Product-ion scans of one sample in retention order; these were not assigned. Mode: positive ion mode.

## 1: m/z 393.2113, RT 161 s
> 15 %: 393.2090
≤ 15 %: 372.1513, 334.9920, 163.0224, 202.9557, 369.2085, 358.4240, 330.1866, 373.0848, 166.0809, 314.9568, 314.0498, 391.2018, 127.0374, 295.9980, 136.0757, 370.0580, 387.8239, 185.0393, 214.9160, 268.0486, 354.9398

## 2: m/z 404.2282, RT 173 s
> 15 %: 390.2466, 372.2334, 404.2260, 402.2099, 135.1168
≤ 15 %: 388.2321, 358.2166, 398.1999, 328.1029, 147.1165, 129.0483, 222.1020, 178.0699, 153.0336, 218.1078, 225.1584, 159.1275, 205.1046, 164.1040, 246.1274, 305.1793, 374.2127

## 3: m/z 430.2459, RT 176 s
> 15 %: 430.2462, 428.2402
≤ 15 %: 130.0746, 256.1088, 428.1944, 207.0875, 267.0913, 333.1755, 94.0747, 352.6859, 153.0163, 241.9025, 141.0608, 213.1543, 309.0998, 143.0807, 170.0671, 318.1505, 379.6870, 404.2274, 250.0899, 348.1742

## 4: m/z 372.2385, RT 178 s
> 15 %: 372.2362, 241.0476, 173.1324, 370.1507
≤ 15 %: 272.2078, 291.1624, 297.1187, 340.2141, 141.0574, 275.1619, 278.0688, 342.1867, 180.0647, 229.0916, 322.1461, 190.0706, 337.2286, 205.0848, 99.0239, 203.0832, 236.1090, 288.0128

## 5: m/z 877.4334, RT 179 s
> 15 %: 470.1755, 472.1768, 452.1708, 471.1893, 473.1794, 353.0963, 436.1571, 454.1626, 390.2473
≤ 15 %: 408.2603, 373.1055, 434.1541, 371.1126, 374.1092, 710.0101, 372.2420, 355.0976, 372.1175, 321.1057, 474.1766, 319.1178, 263.1283

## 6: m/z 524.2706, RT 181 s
> 15 %: 524.2698, 522.2881, 378.2037, 505.2771, 521.2778, 504.2804, 376.2388
≤ 15 %: 343.2493, 404.2233, 140.0549, 360.2000, 405.2397, 250.1250, 522.2564, 503.3718, 153.0805, 219.0968, 254.0684, 192.0818, 255.9849, 99.0081, 417.0281

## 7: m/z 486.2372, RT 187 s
> 15 %: 486.2348, 181.0908, 356.1354
≤ 15 %: 388.2299, 166.0699, 390.2454, 143.0866, 454.2159, 168.0495, 484.2134, 131.0868, 357.1366, 372.2375, 277.1461, 391.2514, 278.1581, 129.0392, 323.2294, 452.2287, 203.1397, 455.2059, 234.1265

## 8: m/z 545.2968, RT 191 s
> 15 %: 545.2931, 471.2184, 331.1001
≤ 15 %: 542.2650, 472.2202, 373.1508, 387.1611, 442.1803, 185.0437, 332.1015, 319.1585, 298.0833, 401.1762, 543.2723, 276.0777, 337.1042, 459.2125, 525.2618, 142.0506, 275.1625, 372.2624, 511.2832

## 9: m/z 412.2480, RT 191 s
> 15 %: 412.2450, 410.2334, 409.2199
≤ 15 %: 409.2636, 224.1100, 391.2482, 222.9727, 122.1062, 167.0903, 173.1304, 373.2411, 173.0597, 353.1298, 315.0696, 338.1428, 374.9783, 299.9968, 375.2029, 137.1060, 258.2056, 133.0880, 169.0822

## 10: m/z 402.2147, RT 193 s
> 15 %: 188.0530, 373.1215, 388.2307, 400.2461
≤ 15 %: 402.2105, 189.0560, 248.1164, 145.1004, 166.0681, 155.0681, 173.0295, 224.1142, 241.1580, 257.1730, 302.1782, 219.1006, 374.1266, 146.0997, 99.0239, 179.0034, 400.3716, 146.0563

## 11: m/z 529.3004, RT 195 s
> 15 %: 527.2776, 529.2984, 169.0569
≤ 15 %: 168.0460, 527.3345, 493.2600, 139.0872, 166.0312, 166.0700, 206.9991, 399.2458, 197.1040, 156.0497, 294.1214, 237.1655, 255.1196, 395.1287, 217.0778, 154.0721, 157.1088, 201.1227, 390.1715

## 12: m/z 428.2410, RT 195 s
> 15 %: 428.2365, 410.2329, 426.2262, 259.1398, 425.2212, 241.9061, 291.1650, 408.2177, 225.1163, 281.0796, 203.0977, 272.1289, 349.1985, 153.0585, 367.1049, 411.2295, 254.1098, 142.0794, 350.8874, 390.6633, 151.1122, 270.9240

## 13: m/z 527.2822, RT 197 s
> 15 %: 527.2821
≤ 15 %: 525.2719, 458.1841, 506.2520, 185.0802, 218.9675, 178.0517, 230.0811, 365.2305, 385.2498, 390.1168, 498.5837, 171.1124, 281.1510, 163.1091, 363.1765, 364.1101, 378.7112, 177.1685, 225.0583, 334.1262, 475.2787

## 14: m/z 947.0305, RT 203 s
> 15 %: 485.0084, 487.0074, 483.0083, 449.0270, 447.0343, 486.0096, 383.0341, 484.0158, 385.0291, 448.0342, 450.0349
≤ 15 %: 488.0094, 487.0588, 488.9965, 167.9584, 421.0138, 363.0528, 359.2834, 483.0754, 451.0273, 190.0102, 426.0621

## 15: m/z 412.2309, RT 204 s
> 15 %: 412.2289
≤ 15 %: 409.2279, 374.2490, 391.2472, 410.2622, 374.2018, 410.2165, 390.7137, 356.8845, 259.0923, 168.0229, 333.6673, 410.1390, 358.7254, 376.2267, 410.1672, 117.0681, 377.2827, 396.6963, 152.0627, 293.0673, 332.1603

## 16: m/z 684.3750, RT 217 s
> 15 %: 684.3710
≤ 15 %: 387.2008, 316.1594, 97.0124, 645.0578, 250.0748, 654.8350, 390.8759, 419.1652, 509.2210, 321.1728, 630.0027, 180.0464, 200.0681, 265.1278, 311.1017, 388.2001, 540.1581, 323.1729, 635.3541, 310.1477, 495.7881

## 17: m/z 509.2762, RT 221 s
> 15 %: 509.2691
≤ 15 %: 428.2195, 340.1179, 507.1912, 270.1114, 179.0990, 199.1541, 406.2485, 228.1366, 292.1682, 157.0653, 264.0478, 243.1749, 354.7142, 445.3864, 253.0505, 353.1790, 431.7082, 507.3301, 117.0551, 171.0572, 198.9941

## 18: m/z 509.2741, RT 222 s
> 15 %: 509.2743
≤ 15 %: 285.8082, 152.1413, 151.1144, 507.2022, 444.2105, 449.0405, 507.2594, 140.0040, 367.2455, 489.4529, 311.0626, 235.1041, 410.1111, 327.1306, 177.9479, 477.2759, 185.0475, 292.1517, 292.9414, 328.2546, 329.1459

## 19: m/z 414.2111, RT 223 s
> 15 %: 414.2079, 412.2408, 411.2089
≤ 15 %: 412.1928, 187.0726, 397.1939, 411.2408, 267.1338, 396.1907, 402.6607, 358.6766, 256.9856, 317.1647, 246.0995, 335.1597, 375.9851, 331.8559, 132.0844, 375.2137, 131.0753, 162.0491, 170.0672

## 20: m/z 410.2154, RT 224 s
> 15 %: 410.2139
≤ 15 %: 374.2377, 408.2383, 373.2358, 329.1533, 390.2430, 316.9558, 250.1185, 298.1628, 179.0728, 395.3067, 371.1732, 112.0309, 151.0412, 328.1972, 129.0666, 135.1302, 392.2430, 396.2126, 148.1082, 378.3083, 137.1015

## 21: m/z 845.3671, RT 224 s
> 15 %: 454.1483, 450.1501, 452.1565, 373.0914, 456.1481, 436.1378, 455.1498, 321.0901, 375.0913, 355.0795, 371.0940, 374.0947, 218.9882, 457.1546, 453.1483, 357.0737, 451.1527, 369.0925, 437.1365, 323.0515, 460.2086, 271.0283

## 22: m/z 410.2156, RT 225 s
> 15 %: 410.2118, 373.2374, 390.2437
≤ 15 %: 374.2326, 372.2339, 407.2372, 408.2465, 282.1425, 346.1534, 168.0513, 348.3080, 227.1168, 187.1570, 395.2390, 255.0303, 130.0769, 174.8920, 298.8880, 119.0077, 182.0840, 240.0881, 343.1422

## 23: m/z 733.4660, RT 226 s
> 15 %: 733.4614
≤ 15 %: 731.4489, 494.2775, 152.0504, 370.2072, 184.1199, 394.1754, 348.3377, 371.1306, 509.2783, 442.2993, 381.2050, 426.1526, 730.2081, 280.1402, 374.2312, 236.0938, 237.0672, 385.2257, 682.7694, 407.1258, 569.2488

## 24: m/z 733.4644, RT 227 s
> 15 %: 733.4586
≤ 15 %: 325.0391, 121.0684, 331.0733, 349.1333, 452.2050, 730.2516, 431.0312, 194.0424, 195.0195, 488.3265, 395.2022, 557.1863, 582.2429, 691.1943, 720.3412, 730.3215, 324.8705, 345.8019, 442.1466, 447.2500, 452.1669

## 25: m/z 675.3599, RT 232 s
> 15 %: 675.3557
≤ 15 %: 437.1946, 134.0958, 672.2804, 135.0447, 254.1448, 515.3198, 417.2032, 451.0254, 107.0838, 474.1208, 513.2978, 347.0833, 365.1552, 387.1545, 204.0860, 250.1219, 324.9425, 243.9596, 391.2142, 251.1270, 602.3436

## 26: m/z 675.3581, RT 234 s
> 15 %: 675.3569, 513.3015
≤ 15 %: 514.2896, 514.3226, 500.4734, 612.7277, 191.0708, 198.1587, 437.1900, 330.2847, 387.2245, 668.4714, 181.1266, 175.1185, 292.1585, 297.1394, 331.9864, 180.0755, 438.1917, 570.2371, 313.2285, 349.1667

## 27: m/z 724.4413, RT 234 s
> 15 %: 437.1935, 438.1973, 166.0736
≤ 15 %: 707.2872, 394.1992, 480.2763, 142.0815, 352.1108, 567.2221, 275.1660, 592.1776, 648.2501, 712.7919, 185.1016, 249.1593, 351.9278, 206.9417, 558.0419, 615.6921, 663.2178, 722.4150, 272.0583

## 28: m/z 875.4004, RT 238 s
> 15 %: 468.1624, 450.1523, 387.1031, 452.1549, 470.1603, 471.1736, 469.1663, 369.0935, 389.1038, 335.1073, 243.9798, 323.1041, 218.9881, 231.0526, 242.0248, 355.0686, 266.1132, 176.9708
≤ 15 %: 255.9942, 390.1052, 241.0271, 370.1058

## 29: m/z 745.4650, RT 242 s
> 15 %: 745.4606, 427.2092, 675.3604
≤ 15 %: 539.4957, 499.3030, 529.2227, 288.9274, 290.1582, 593.2143, 350.2012, 395.1995, 274.0545, 455.2995, 709.4959, 376.2166, 695.3704, 342.2027, 347.1242, 425.9555, 657.1887, 172.0532, 175.0289

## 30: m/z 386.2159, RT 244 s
> 15 %: 139.0533, 370.2345, 372.3168, 288.1808, 383.2379, 336.2248, 169.0463, 384.2293, 154.0721, 251.0670, 257.1773, 381.2910, 121.0619, 309.1143, 159.0424, 272.1702, 305.1788, 346.6724, 168.0412, 197.1600, 383.6965, 149.0446

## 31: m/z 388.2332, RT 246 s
> 15 %: 388.2286, 372.2332, 370.2342, 155.0838, 373.2351, 142.0766, 153.0557
≤ 15 %: 136.9774, 178.0662, 247.1244, 275.2053, 129.0754, 303.1141, 386.3277, 256.1182, 259.2010, 340.2130, 187.1133, 128.0600, 149.0273, 213.1572, 119.0684

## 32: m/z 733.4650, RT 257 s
> 15 %: 733.4614
≤ 15 %: 484.2957, 456.3226, 238.1320, 292.1146, 371.2054, 669.3008, 731.4357, 224.1217, 445.2029, 411.2125, 562.8619, 382.1970, 501.3380, 294.1624, 557.2195, 207.7586, 226.9476, 247.1280, 672.0325, 457.3212, 468.2669

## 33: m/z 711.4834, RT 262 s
> 15 %: 250.1808, 363.2626, 364.2711, 222.1853, 694.4515
≤ 15 %: 236.1717, 134.1049, 375.7191, 651.0708, 228.9322, 384.9917, 252.1970, 130.9114, 105.0688, 578.0103, 662.3267, 155.1064, 200.1163, 234.1226, 441.2766, 455.1597, 629.0531

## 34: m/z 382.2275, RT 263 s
> 15 %: 382.2249
≤ 15 %: 250.1805, 315.1870, 319.1631, 325.7001, 279.1723, 275.1962, 304.1611, 263.0837, 301.6756, 359.2428, 362.7216, 190.0957, 304.6762, 171.0135, 208.1319, 242.1208, 330.1257, 251.1340, 218.0673, 242.0734, 353.7378

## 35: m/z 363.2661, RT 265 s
> 15 %: 250.1808, 298.2101, 222.1825, 213.1591, 134.0949
≤ 15 %: 216.1005, 299.2147, 264.1739, 179.1145, 337.1885, 70.8864, 239.1679, 286.3030, 208.1688, 237.1071, 170.9508, 199.1841, 217.0997, 140.1382, 190.0842, 298.2622, 66.0213

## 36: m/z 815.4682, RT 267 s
> 15 %: 747.4730, 748.4798
≤ 15 %: 764.4432, 749.4797, 769.4476, 185.1257, 382.2467, 388.2363, 437.2548, 621.1254, 681.0328, 278.8855, 813.5195, 191.1475, 338.1828, 422.2335, 747.5696, 390.2454, 671.7781, 382.2195, 533.2726, 744.4417

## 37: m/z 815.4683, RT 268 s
> 15 %: 747.4755, 748.4733, 769.4530
≤ 15 %: 382.2298, 749.4934, 766.4393, 765.4459, 474.0029, 791.8627, 372.2397, 459.3041, 284.1517, 391.2016, 723.3488, 533.3281, 536.8361, 388.2282, 395.2508, 688.0838, 227.9603, 389.2226, 750.4873

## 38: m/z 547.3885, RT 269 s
> 15 %: 547.3850, 250.1807, 363.2625, 251.1815
≤ 15 %: 364.2644, 222.1840, 168.1017, 114.0929, 114.0580, 391.2057, 405.7096, 498.1875, 331.1347, 436.1075, 169.1005, 274.0611, 463.3182, 271.0088, 196.0463, 296.1624, 349.1964, 377.2635

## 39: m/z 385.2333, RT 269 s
> 15 %: 382.7276, 382.2256, 383.2289
≤ 15 %: 385.2320, 383.7307, 237.1497

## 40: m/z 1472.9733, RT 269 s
> 15 %: 747.4784, 748.4798, 749.4856

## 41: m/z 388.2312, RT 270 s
> 15 %: 386.2381, 388.2300, 372.2358, 255.1153, 259.1501, 238.0550, 185.0366, 168.1013, 142.0768, 226.1491, 192.0459, 107.0837, 161.1109, 233.1520, 280.1425, 133.0238, 150.1008, 179.1135, 271.1465, 131.0867, 233.1156, 385.7317

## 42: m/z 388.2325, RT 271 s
> 15 %: 385.7359, 372.2389, 157.1032, 388.2363, 168.1014, 190.0270, 199.0547, 250.1795, 263.2353, 374.2086, 102.0854, 169.1084, 301.2121, 136.0643, 286.1771, 356.0847, 376.2017, 177.0916, 310.1825, 370.2461, 175.9742, 243.0993

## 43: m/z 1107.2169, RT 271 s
> 15 %: 382.2278, 382.7269, 744.9691, 744.4689, 383.2269
≤ 15 %: 747.4706, 745.4738, 745.9649, 384.2182, 737.4714, 748.4708, 958.0659, 382.0726, 364.2816, 324.2325

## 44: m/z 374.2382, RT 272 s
> 15 %: 250.1784, 374.2355, 251.1815, 223.1902, 294.2080, 281.1576, 305.0549, 307.2383
≤ 15 %: 292.1997, 177.0837, 236.1003, 191.1013, 252.1887, 262.1644, 331.7149, 222.1865, 201.1089, 179.9903, 223.1515, 365.7220, 196.0355, 253.1526

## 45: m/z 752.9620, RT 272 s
> 15 %: 749.4839, 750.4873, 748.4814
≤ 15 %: 390.2108, 390.7137

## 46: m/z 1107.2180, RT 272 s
> 15 %: 382.2261, 382.7273, 744.9702, 745.4754, 383.2261, 744.4672
≤ 15 %: 747.4748, 745.9750, 390.2135, 382.1077, 384.2177, 383.7285, 385.2382, 748.4855, 381.2328, 595.2868, 744.6229, 749.4691, 716.5598, 647.2429, 745.3726, 746.1443

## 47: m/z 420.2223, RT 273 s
> 15 %: 382.2244, 382.7284, 383.2362, 404.2260, 387.7108, 242.9702, 258.1326, 388.2332
≤ 15 %: 370.2201, 178.0693, 402.2094, 340.2328, 385.2302, 217.0544, 166.0811, 329.6954, 314.6854, 216.1259, 232.1359, 306.1508, 325.1758, 162.0407

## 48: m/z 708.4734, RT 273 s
> 15 %: 250.1794, 708.4678, 363.2660, 222.1846, 364.2686, 251.1864, 382.2293
≤ 15 %: 704.2993, 169.8206, 382.7218, 501.2881, 680.8203, 252.1840, 423.1298, 343.0129, 706.3818, 388.2195, 236.1563, 134.0794, 571.3730, 669.8094, 158.9668

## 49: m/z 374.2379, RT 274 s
> 15 %: 250.1788, 374.2383, 372.2354, 251.1825
≤ 15 %: 222.1861, 223.1837, 202.1115, 345.1948, 218.0873, 255.1573, 95.0845, 306.2093, 325.1607, 228.1766, 372.3007, 155.0715, 204.1708, 369.2006, 332.3343, 294.2054, 286.1494, 287.1447

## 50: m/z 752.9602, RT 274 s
> 15 %: 749.4820, 748.4796, 750.4836
≤ 15 %: 390.2114, 390.7108

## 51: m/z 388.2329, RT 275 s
> 15 %: 161.1140, 211.0559, 386.2292, 250.1781, 336.1440, 372.2410, 60.9292, 219.0260, 376.2368, 178.0684, 346.1200, 385.7610, 337.1957, 356.2042, 137.0944, 195.1472, 223.0575, 385.2249, 312.0495, 369.2810, 131.0707, 135.1072

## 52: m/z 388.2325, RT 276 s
> 15 %: 385.7368, 385.2288, 190.0322, 388.2280, 181.0973, 297.1876, 372.2346, 302.1556, 386.7293, 284.1085, 297.1567, 250.1847, 213.0181, 130.9661, 197.0705, 151.9966, 344.2051, 194.1340, 360.1937, 235.0585, 356.2048, 133.1043

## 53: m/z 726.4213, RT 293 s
> 15 %: 726.4173, 250.1796, 363.2679
≤ 15 %: 415.1412, 387.2007, 416.1412, 548.4058, 437.1831, 547.3871, 547.6071, 254.1574, 411.2125, 530.2632, 135.0979, 264.1701, 178.0782, 168.0412, 382.1815, 527.2885, 567.1101, 317.1793, 433.1994

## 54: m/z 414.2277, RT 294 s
> 15 %: 414.2248, 325.1674, 211.0670, 307.1586, 239.0963, 107.0861
≤ 15 %: 133.0642, 281.1397, 134.0670, 229.0728, 308.1655, 189.0759, 296.8521, 165.0570, 197.2079, 246.1065, 406.7417, 411.2577, 257.1119, 300.2772, 166.0609, 181.0387

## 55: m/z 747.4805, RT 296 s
> 15 %: 747.4813
≤ 15 %: 286.1519, 456.3216, 331.1916, 537.2200, 743.4394, 152.0875, 235.1318, 52.0451, 404.1642, 605.0576, 613.6649, 507.8518, 664.3365, 730.4535, 253.1051, 422.6928, 379.0133, 536.2656, 382.1933, 394.2432, 430.1891

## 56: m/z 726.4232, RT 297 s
> 15 %: 726.4197
≤ 15 %: 387.1996, 316.1612, 397.1829, 362.2098, 547.3251, 363.2048, 317.1685, 388.2032, 456.2208, 361.2102, 398.1853, 519.3060, 283.1363, 703.9884, 142.9773, 334.2137, 348.1940, 526.2554, 264.1722, 451.2596, 433.2156

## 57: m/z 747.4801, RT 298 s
> 15 %: 747.4774
≤ 15 %: 498.3041, 456.3213, 733.9133, 308.6663, 440.1777, 485.3141, 253.9763, 306.1087, 547.6625, 167.1419, 311.2589, 363.2633, 500.3177, 236.1703, 298.1008, 501.2530, 743.3871, 654.6251, 283.0760, 544.1378, 293.0982

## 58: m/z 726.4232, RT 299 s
> 15 %: 726.4199
≤ 15 %: 387.1999, 397.1826, 316.1635, 362.2117, 250.1818, 405.2401, 547.3878, 363.2671, 317.1686, 464.2975, 388.1881, 456.2211, 363.2027, 372.2162, 398.1792, 309.1417, 194.0901, 222.1858, 513.2831, 185.1339, 575.3427

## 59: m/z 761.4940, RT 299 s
> 15 %: 761.4965
≤ 15 %: 174.0901, 299.1425, 275.1558, 267.1953, 432.0477, 353.2990, 282.1189, 737.3077, 169.1003, 190.9441, 207.0760, 195.1332, 312.1549, 539.4353, 351.1290, 371.6904, 336.2423, 448.1422, 470.3355, 544.1187, 409.2146

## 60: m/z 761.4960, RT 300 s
> 15 %: 761.4941
≤ 15 %: 759.3629, 311.2504, 312.2591, 263.2188, 175.1185, 300.1660, 456.3322, 421.1348, 252.2035, 383.2228, 425.2166, 465.1708, 219.0938, 400.2319, 717.3210, 378.2229, 387.1658, 454.1665, 512.3372, 721.3350, 270.2264

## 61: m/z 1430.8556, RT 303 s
> 15 %: 726.4186, 727.4191, 728.4230
≤ 15 %: 513.3056, 729.4222, 1145.4877, 701.3283, 853.4261, 920.2687, 1332.2415, 726.0506, 855.3633, 715.6257

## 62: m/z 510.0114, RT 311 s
> 15 %: 143.0625, 112.0251, 237.2160, 139.0448, 508.3238, 335.1450, 351.1366, 123.1200, 483.7280, 99.0754, 429.2602, 492.1467, 154.0225, 181.0328, 203.0123, 262.1059, 289.1894, 349.2410, 189.9708, 462.2093, 507.2682, 187.9774

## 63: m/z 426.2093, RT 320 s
> 15 %: 426.2084
≤ 15 %: 387.7453, 424.1915, 424.2340, 295.0946, 348.2411, 313.2143, 226.9038, 310.1469, 347.1649, 349.0550, 163.1291, 182.0518, 149.1003, 244.0991, 168.0479, 242.8445, 295.1938, 187.1515, 220.9328, 394.0805, 410.2455

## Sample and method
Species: Cyanobacteria
Instrument: maXis
Preparation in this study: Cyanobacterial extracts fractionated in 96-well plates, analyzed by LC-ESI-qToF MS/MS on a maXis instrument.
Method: LC-ESI-qToF MS/MS, maXis
Project: Cyanobacteria
Accession: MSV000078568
